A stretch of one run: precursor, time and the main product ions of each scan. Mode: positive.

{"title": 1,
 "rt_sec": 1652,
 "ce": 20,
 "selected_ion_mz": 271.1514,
 "mzs": [62.9823, 63.0387, 78.0118, 85.1073, 94.0050, 133.9427, 137.1081, 148.0972, 177.1593, 199.8460],
 "intensities": [100, 16, 16, 16, 16, 16, 16, 16, 16, 16]}

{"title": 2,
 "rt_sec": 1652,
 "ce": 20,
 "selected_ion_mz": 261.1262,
 "mzs": [41.0591, 55.9340, 70.9933, 72.9346, 110.1186, 121.9626, 144.8710, 152.8476, 156.0549, 175.1112, 223.7534, 261.1280],
 "intensities": [6, 11, 20, 9, 6, 32, 6, 6, 6, 26, 6, 100]}

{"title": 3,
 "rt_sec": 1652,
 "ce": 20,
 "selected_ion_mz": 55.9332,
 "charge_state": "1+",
 "mzs": [44.2509, 55.9348],
 "intensities": [18, 100]}

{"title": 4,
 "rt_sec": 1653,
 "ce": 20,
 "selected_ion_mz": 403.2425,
 "mzs": [68.0824, 143.9474, 171.8629, 219.0574, 241.7971, 243.1334, 248.0398, 257.8456, 281.8643, 292.8085, 318.2987, 336.0137, 403.2386],
 "intensities": [11, 56, 11, 11, 11, 11, 28, 11, 57, 11, 11, 11, 100]}

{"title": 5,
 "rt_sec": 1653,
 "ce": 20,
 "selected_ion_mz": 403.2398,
 "mzs": [93.0777, 129.0586, 189.9466, 286.1128, 350.1969, 356.8103, 378.9041, 381.3986, 396.4027, 403.2378],
 "intensities": [33, 33, 33, 33, 33, 33, 33, 33, 33, 100]}

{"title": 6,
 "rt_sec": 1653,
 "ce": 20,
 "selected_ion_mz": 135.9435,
 "mzs": [45.5060, 48.7313, 49.8269, 53.0365, 53.0471, 53.8768, 74.9006, 84.1819, 86.6454, 90.6015, 95.3262, 118.2358],
 "intensities": [23, 23, 23, 100, 23, 23, 23, 23, 23, 23, 23, 23]}

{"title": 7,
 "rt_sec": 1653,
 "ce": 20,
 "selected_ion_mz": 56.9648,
 "mzs": [52.2783, 56.9618],
 "intensities": [32, 100]}

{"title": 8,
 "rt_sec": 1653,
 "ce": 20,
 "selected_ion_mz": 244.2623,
 "mzs": [43.0535, 55.0156, 72.9788, 96.0026, 96.0642, 115.9839, 149.0935],
 "intensities": [100, 18, 18, 18, 18, 18, 18]}

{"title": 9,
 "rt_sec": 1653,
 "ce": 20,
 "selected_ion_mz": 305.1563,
 "mzs": [57.0713, 116.9919, 150.9623, 193.0170, 213.9883, 245.9150, 276.3241, 300.1696],
 "intensities": [100, 28, 69, 74, 69, 43, 14, 14]}

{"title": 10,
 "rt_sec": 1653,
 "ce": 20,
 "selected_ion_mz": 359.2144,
 "mzs": [41.0378, 108.0503, 119.9545, 150.8798, 165.2134, 201.1680, 298.7172, 301.2379, 332.3589, 356.7218, 357.1726, 359.2108],
 "intensities": [30, 8, 8, 8, 8, 8, 8, 8, 8, 32, 8, 100]}

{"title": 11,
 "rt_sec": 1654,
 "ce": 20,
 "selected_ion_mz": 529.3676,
 "mzs": [45.0323, 109.9274, 121.0618, 147.0773, 155.0670, 163.1110, 212.1414, 268.9230, 276.1830, 277.0195, 295.3096, 313.6665, 328.7698, 365.6794, 375.0651, 381.2918, 395.2988, 403.2413, 405.8588, 411.3264, 426.7874, 510.1114],
 "intensities": [100, 9, 49, 40, 9, 26, 29, 9, 9, 9, 9, 9, 9, 9, 9, 30, 9, 25, 9, 9, 22, 9]}

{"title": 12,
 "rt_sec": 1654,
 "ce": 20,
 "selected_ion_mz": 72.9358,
 "mzs": [41.4062, 55.9323, 56.8208, 58.8769, 71.4097, 72.9385],
 "intensities": [12, 100, 12, 12, 12, 52]}

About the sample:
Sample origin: Homo sapiens
Acquired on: Bruker TIMS tof MS
Preparation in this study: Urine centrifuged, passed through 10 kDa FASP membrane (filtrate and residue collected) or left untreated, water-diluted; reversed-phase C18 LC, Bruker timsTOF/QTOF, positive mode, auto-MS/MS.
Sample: extract: FASP filtrate; material: urine; factor: Metabolite peak Area; chromatography: Reversed phase; Bruker Intensity Solo 1.8 C18-2 (2.1 × 100 mm 1.8 μm 90 Å); sample source: Urine
Title: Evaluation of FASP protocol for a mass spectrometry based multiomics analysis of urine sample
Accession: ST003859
